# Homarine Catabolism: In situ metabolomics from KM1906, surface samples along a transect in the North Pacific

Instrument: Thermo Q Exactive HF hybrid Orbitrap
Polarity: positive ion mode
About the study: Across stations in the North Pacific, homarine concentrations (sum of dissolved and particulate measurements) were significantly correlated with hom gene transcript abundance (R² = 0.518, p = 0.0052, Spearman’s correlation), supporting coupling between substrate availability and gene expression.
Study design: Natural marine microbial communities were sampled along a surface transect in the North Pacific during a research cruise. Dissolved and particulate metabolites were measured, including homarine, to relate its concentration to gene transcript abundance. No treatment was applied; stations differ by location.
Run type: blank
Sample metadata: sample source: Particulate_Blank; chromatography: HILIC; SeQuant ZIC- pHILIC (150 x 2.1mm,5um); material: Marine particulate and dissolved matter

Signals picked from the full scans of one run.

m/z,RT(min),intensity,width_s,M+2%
138.055,8.08,1.5e5,20,-
86.061,8.10,2.9e5,34,-
100.025,8.10,2.3e5,60,-
141.051,8.12,9.8e5,64,-
125.038,8.12,7.3e5,71,-
166.064,8.12,4.0e5,88,-
124.044,8.12,2.3e5,87,-
139.123,8.13,4.2e5,116,-
180.044,8.16,1.1e5,75,-
171.113,8.18,1.1e6,241,-
139.018,8.18,6.3e5,89,-
122.081,8.19,3.0e6,16,-
106.087,8.19,2.4e5,12,-
139.050,8.19,2.2e5,17,-
367.094,8.21,7.6e5,124,-
97.084,8.22,2.0e5,61,-
276.196,8.29,9.4e5,533,-
228.196,8.29,2.1e5,792,-
336.326,8.29,1.9e5,4,-
142.052,8.29,1.1e5,28,-
106.087,8.36,3.3e5,8,-
177.036,8.41,7.6e5,15,-
94.546,8.41,2.0e5,55,-
200.112,8.42,5.9e5,16,-
80.132,8.42,4.2e5,24,-
126.137,8.44,1.0e6,24,-
154.057,8.45,4.5e5,17,-
138.028,8.45,2.4e5,16,-
155.054,8.47,2.3e7,17,-
338.342,8.47,1.1e6,652,-
154.051,8.47,2.2e5,16,-
106.087,8.48,3.9e5,12,-
223.977,8.48,1.7e5,117,-
152.057,8.48,1.7e5,16,-
156.051,8.50,2.6e5,17,-
75.056,8.53,2.7e5,44,-
292.014,8.53,2.0e5,68,-
250.988,8.54,8.6e6,118,-
118.065,8.54,1.3e6,6,-
268.014,8.54,5.7e5,74,-
